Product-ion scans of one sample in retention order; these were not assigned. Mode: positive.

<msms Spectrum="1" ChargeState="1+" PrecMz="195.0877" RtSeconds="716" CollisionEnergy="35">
<m_z>89.0088 138.1046 139.1767 152.1858 154.9978 172.9796 178.0825 179.0574</m_z>
<relInt>2 32 100 4 84 2 16 6</relInt>
</msms>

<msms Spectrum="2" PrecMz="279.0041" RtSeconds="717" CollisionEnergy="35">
<m_z>149.0926 166.9643 204.9142 221.2384 235.0515 237.2183 237.8945 239.0551 260.7900 261.9286</m_z>
<relInt>13 7 50 4 5 17 100 8 26 4</relInt>
</msms>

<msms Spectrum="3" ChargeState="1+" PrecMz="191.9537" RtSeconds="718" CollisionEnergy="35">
<m_z>176.9744</m_z>
<relInt>100</relInt>
</msms>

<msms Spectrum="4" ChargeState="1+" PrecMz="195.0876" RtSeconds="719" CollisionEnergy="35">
<m_z>134.1226 138.0983 139.1393 152.1587 155.0428 168.1115 172.9967 178.1362 179.0869</m_z>
<relInt>3 38 100 5 86 2 2 15 4</relInt>
</msms>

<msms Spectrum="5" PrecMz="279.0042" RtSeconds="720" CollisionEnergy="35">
<m_z>149.0961 167.0792 193.0897 201.2130 205.0554 221.1148 235.0999 237.9526 255.8150 260.8308</m_z>
<relInt>18 6 6 10 49 5 7 100 10 24</relInt>
</msms>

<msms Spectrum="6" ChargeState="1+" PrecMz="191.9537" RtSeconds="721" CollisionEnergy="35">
<m_z>177.0079</m_z>
<relInt>100</relInt>
</msms>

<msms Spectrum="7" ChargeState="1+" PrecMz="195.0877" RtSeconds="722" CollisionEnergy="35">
<m_z>138.0539 152.1337 154.9656 175.9221 178.0851 179.2197</m_z>
<relInt>39 2 100 3 20 4</relInt>
</msms>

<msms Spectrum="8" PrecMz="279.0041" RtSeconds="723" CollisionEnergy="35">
<m_z>149.0269 167.0713 204.8641 205.9442 237.0929 237.9049 238.9482 255.7477 260.7171 261.8155</m_z>
<relInt>14 7 43 5 22 100 10 10 20 5</relInt>
</msms>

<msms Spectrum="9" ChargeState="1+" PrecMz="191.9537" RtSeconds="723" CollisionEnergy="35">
<m_z>176.9939</m_z>
<relInt>100</relInt>
</msms>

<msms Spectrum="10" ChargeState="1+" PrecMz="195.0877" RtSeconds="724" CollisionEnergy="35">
<m_z>111.0955 134.0719 138.1078 139.1138 151.0924 151.9799 155.0231 173.0510 178.1101 179.1778</m_z>
<relInt>4 2 35 100 2 5 86 2 21 7</relInt>
</msms>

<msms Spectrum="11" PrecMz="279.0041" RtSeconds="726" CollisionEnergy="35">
<m_z>149.1024 167.0269 193.1294 201.1596 204.8708 221.1016 235.0321 237.9027 255.7740 260.8261</m_z>
<relInt>25 7 4 9 65 3 7 100 12 26</relInt>
</msms>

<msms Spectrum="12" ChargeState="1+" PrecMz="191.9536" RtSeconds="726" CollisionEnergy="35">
<m_z>176.9393</m_z>
<relInt>100</relInt>
</msms>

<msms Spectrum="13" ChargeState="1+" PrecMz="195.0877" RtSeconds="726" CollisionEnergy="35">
<m_z>138.0836 139.1164 155.0129 160.1017 172.9530 178.0003 179.2222</m_z>
<relInt>38 100 84 2 3 20 2</relInt>
</msms>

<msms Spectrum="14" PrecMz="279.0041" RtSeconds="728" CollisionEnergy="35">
<m_z>149.1748 167.0314 204.9293 235.1322 237.8076 238.9524 260.2178 260.9692 261.9981 264.0013</m_z>
<relInt>11 6 37 4 100 10 6 17 3 3</relInt>
</msms>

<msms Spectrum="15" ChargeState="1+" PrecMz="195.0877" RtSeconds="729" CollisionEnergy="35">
<m_z>138.0663 139.0896 152.0824 155.0335 172.9140 178.1200 179.2318</m_z>
<relInt>35 100 3 70 5 14 3</relInt>
</msms>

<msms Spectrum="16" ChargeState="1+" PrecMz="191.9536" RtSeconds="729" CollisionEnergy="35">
<m_z>176.9884</m_z>
<relInt>100</relInt>
</msms>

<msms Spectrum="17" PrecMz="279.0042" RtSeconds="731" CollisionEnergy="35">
<m_z>149.0201 167.0951 193.1848 201.0861 205.0475 207.0470 235.1152 237.9317 260.8219 263.2450</m_z>
<relInt>13 7 7 9 64 4 8 100 33 6</relInt>
</msms>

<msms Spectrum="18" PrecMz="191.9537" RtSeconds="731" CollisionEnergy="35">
<m_z>176.9856</m_z>
<relInt>100</relInt>
</msms>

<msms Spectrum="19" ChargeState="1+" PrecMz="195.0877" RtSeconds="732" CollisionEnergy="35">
<m_z>134.1478 138.0995 139.1113 151.0806 152.1649 155.0945 173.0935 178.1074 179.0268</m_z>
<relInt>2 31 100 3 2 82 2 16 3</relInt>
</msms>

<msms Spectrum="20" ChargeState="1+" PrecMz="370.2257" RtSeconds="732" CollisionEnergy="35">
<m_z>196.8367 277.9327 307.1046 324.1416 327.1234 329.0446 333.8610 338.8809 351.9681 353.0293</m_z>
<relInt>8 19 10 7 8 100 5 5 35 10</relInt>
</msms>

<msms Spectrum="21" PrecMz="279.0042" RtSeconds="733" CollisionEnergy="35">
<m_z>149.0937 167.0183 193.1295 201.1918 204.9364 221.1184 235.2173 237.8857 261.1303 263.1543</m_z>
<relInt>18 9 4 4 67 3 5 100 20 3</relInt>
</msms>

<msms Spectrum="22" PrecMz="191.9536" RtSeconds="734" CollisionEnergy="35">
<m_z>176.9150</m_z>
<relInt>100</relInt>
</msms>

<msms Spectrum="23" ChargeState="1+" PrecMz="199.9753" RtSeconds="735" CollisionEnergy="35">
<m_z>100.1359 159.0039 176.7846</m_z>
<relInt>2 100 4</relInt>
</msms>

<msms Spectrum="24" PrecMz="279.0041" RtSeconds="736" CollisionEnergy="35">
<m_z>149.0859 167.0403 201.1418 205.0849 221.0161 235.0828 237.9611 255.7395 260.8798 263.0832</m_z>
<relInt>18 6 6 53 5 4 100 8 25 5</relInt>
</msms>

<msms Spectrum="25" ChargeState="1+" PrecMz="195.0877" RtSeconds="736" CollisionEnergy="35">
<m_z>138.0994 139.1071 152.1181 155.0629 172.8651 178.1090 179.1500</m_z>
<relInt>26 100 3 81 3 19 5</relInt>
</msms>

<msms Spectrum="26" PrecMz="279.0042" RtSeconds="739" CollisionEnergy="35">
<m_z>149.1582 167.0218 193.0542 204.8831 235.1641 237.9305 255.7900 260.8581 263.1531 264.0772</m_z>
<relInt>20 8 4 62 6 100 9 21 4 5</relInt>
</msms>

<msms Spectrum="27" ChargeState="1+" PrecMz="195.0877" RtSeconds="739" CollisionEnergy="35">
<m_z>138.0606 139.0561 152.1154 154.9912 167.9453 172.8846 178.0030 179.0228</m_z>
<relInt>39 91 5 100 2 5 23 5</relInt>
</msms>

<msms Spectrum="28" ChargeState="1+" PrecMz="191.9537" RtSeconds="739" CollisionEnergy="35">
<m_z>176.9803</m_z>
<relInt>100</relInt>
</msms>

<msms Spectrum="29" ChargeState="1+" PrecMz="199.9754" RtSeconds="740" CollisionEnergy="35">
<m_z>74.0856 100.1287 159.0417 176.9309</m_z>
<relInt>7 3 100 5</relInt>
</msms>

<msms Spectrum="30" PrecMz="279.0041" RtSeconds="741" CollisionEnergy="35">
<m_z>149.1619 167.0993 193.0912 201.1086 205.0637 235.1365 237.8557 255.8500 261.1491 263.2025</m_z>
<relInt>19 7 3 8 60 5 100 10 18 4</relInt>
</msms>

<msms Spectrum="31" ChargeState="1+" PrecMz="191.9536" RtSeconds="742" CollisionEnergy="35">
<m_z>177.0167</m_z>
<relInt>100</relInt>
</msms>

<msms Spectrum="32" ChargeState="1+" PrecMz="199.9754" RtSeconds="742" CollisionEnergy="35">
<m_z>100.0490 158.9437 176.9502</m_z>
<relInt>3 100 4</relInt>
</msms>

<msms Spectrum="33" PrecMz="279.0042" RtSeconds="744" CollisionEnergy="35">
<m_z>149.1320 166.9318 201.1223 204.9945 221.2117 235.0641 237.8353 256.0012 260.9039 263.0083</m_z>
<relInt>16 9 7 64 3 6 100 3 23 5</relInt>
</msms>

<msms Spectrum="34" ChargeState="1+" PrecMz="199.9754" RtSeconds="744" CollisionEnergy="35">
<m_z>158.9897 176.8628</m_z>
<relInt>100 3</relInt>
</msms>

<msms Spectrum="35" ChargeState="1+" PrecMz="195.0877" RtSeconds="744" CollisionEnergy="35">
<m_z>111.1382 134.1490 138.0877 139.1315 151.1800 152.0909 154.9425 173.0690 177.9820 179.1549</m_z>
<relInt>3 3 37 96 3 3 100 5 16 7</relInt>
</msms>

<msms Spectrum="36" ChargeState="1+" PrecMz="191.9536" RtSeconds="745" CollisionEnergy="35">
<m_z>176.8947</m_z>
<relInt>100</relInt>
</msms>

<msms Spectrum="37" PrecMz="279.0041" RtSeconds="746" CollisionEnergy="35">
<m_z>149.0751 167.1441 193.0639 201.1107 205.0635 235.0808 237.8552 251.2647 260.9395 263.0602</m_z>
<relInt>19 8 3 6 47 7 100 5 22 3</relInt>
</msms>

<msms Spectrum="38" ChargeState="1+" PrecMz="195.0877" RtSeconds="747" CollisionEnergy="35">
<m_z>134.1011 138.1216 139.1768 152.1875 155.0019 168.0140 173.1830 178.0207 179.2004 185.1283</m_z>
<relInt>3 36 94 5 100 3 4 23 5 3</relInt>
</msms>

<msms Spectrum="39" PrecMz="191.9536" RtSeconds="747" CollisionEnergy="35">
<m_z>176.9150</m_z>
<relInt>100</relInt>
</msms>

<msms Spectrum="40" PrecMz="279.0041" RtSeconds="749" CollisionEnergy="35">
<m_z>149.1117 167.1441 201.1924 204.9497 235.0123 237.9011 254.8984 255.7928 260.9193 263.0065</m_z>
<relInt>20 6 6 57 5 100 3 7 27 3</relInt>
</msms>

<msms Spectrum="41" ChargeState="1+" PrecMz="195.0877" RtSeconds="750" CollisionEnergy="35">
<m_z>138.0755 139.0892 150.1165 151.1644 152.1751 154.9909 172.8861 177.9939 179.1109</m_z>
<relInt>33 100 2 3 5 99 6 18 7</relInt>
</msms>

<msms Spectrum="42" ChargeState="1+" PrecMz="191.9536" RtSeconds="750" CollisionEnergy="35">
<m_z>176.9716</m_z>
<relInt>100</relInt>
</msms>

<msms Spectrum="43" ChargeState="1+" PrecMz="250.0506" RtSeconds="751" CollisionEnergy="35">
<m_z>173.0802 208.9884 210.0338 226.8598 230.9991 232.0143 232.9905 234.1478 234.9614 236.0202</m_z>
<relInt>9 100 11 25 5 5 17 9 42 3</relInt>
</msms>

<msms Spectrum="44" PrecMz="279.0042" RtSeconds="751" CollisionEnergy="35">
<m_z>149.0922 167.0587 193.1501 201.1867 204.9206 235.1314 237.8795 260.9106 263.0338 264.0389</m_z>
<relInt>14 5 4 8 60 4 100 28 3 3</relInt>
</msms>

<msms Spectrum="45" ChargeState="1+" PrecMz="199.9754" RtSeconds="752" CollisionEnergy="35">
<m_z>100.0548 158.9666 176.9910</m_z>
<relInt>2 100 4</relInt>
</msms>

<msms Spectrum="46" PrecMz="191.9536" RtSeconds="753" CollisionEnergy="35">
<m_z>176.9407</m_z>
<relInt>100</relInt>
</msms>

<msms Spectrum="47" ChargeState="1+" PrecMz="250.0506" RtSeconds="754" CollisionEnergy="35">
<m_z>115.0092 173.0797 208.9382 209.9788 226.8620 227.9772 231.0902 232.1183 233.0341 234.8330</m_z>
<relInt>3 9 100 13 25 4 3 7 16 51</relInt>
</msms>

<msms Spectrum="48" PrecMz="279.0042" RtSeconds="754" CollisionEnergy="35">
<m_z>149.0572 167.1237 193.0910 201.1850 205.0586 221.2564 235.1738 237.9060 260.9418 263.0993</m_z>
<relInt>25 8 4 9 55 5 5 100 25 4</relInt>
</msms>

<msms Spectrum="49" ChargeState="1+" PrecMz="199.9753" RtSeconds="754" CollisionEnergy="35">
<m_z>100.0734 158.9622 176.9047</m_z>
<relInt>2 100 4</relInt>
</msms>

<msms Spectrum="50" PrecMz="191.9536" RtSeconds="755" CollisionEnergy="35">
<m_z>176.8842</m_z>
<relInt>100</relInt>
</msms>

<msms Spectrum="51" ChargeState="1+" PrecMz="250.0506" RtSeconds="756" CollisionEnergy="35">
<m_z>173.1236 209.0133 210.0243 226.8661 228.0454 232.0201 233.0202 234.2257 234.9426 235.9967</m_z>
<relInt>10 100 10 25 3 5 14 8 44 3</relInt>
</msms>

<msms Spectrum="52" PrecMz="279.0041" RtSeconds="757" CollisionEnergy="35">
<m_z>149.0532 166.9991 201.2480 205.0521 235.1870 237.8948 242.9950 260.9003 263.0383 263.9636</m_z>
<relInt>10 3 4 39 3 100 2 21 4 3</relInt>
</msms>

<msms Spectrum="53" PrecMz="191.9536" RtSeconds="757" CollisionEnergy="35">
<m_z>176.9351</m_z>
<relInt>100</relInt>
</msms>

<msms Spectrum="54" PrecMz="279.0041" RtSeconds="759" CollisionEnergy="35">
<m_z>149.1573 167.0678 193.2127 201.1311 204.9398 221.1747 235.0176 237.2944 237.9757 260.9896</m_z>
<relInt>17 9 4 9 71 7 8 9 100 32</relInt>
</msms>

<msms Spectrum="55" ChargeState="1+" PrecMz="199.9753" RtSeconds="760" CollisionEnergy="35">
<m_z>74.0652 100.0797 158.9445 176.9178</m_z>
<relInt>7 2 100 4</relInt>
</msms>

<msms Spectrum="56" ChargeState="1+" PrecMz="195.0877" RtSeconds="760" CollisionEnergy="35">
<m_z>138.0354 139.0981 151.1481 152.1770 155.0283 172.8886 178.0664 179.1201 186.8681</m_z>
<relInt>35 98 2 3 100 5 17 5 2</relInt>
</msms>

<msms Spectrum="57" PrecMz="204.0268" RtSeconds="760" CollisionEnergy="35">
<m_z>163.0002 180.9678 186.0033 187.1271</m_z>
<relInt>100 28 3 2</relInt>
</msms>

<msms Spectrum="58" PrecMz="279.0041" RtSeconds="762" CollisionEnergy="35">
<m_z>149.1415 167.0305 201.1921 204.9161 221.0509 235.1253 237.8570 255.0683 255.7567 261.0322</m_z>
<relInt>17 8 7 71 3 6 100 4 7 18</relInt>
</msms>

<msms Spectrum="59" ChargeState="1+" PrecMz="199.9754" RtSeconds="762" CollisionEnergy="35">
<m_z>74.0963 100.1030 158.9440 176.8723</m_z>
<relInt>5 2 100 5</relInt>
</msms>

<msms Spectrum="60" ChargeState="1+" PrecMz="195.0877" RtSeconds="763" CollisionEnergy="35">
<m_z>138.0832 139.0726 152.1421 154.9395 172.9502 178.0880 179.0733</m_z>
<relInt>33 100 3 92 3 17 4</relInt>
</msms>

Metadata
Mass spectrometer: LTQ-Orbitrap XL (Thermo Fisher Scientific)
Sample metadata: a blank or control run
Project: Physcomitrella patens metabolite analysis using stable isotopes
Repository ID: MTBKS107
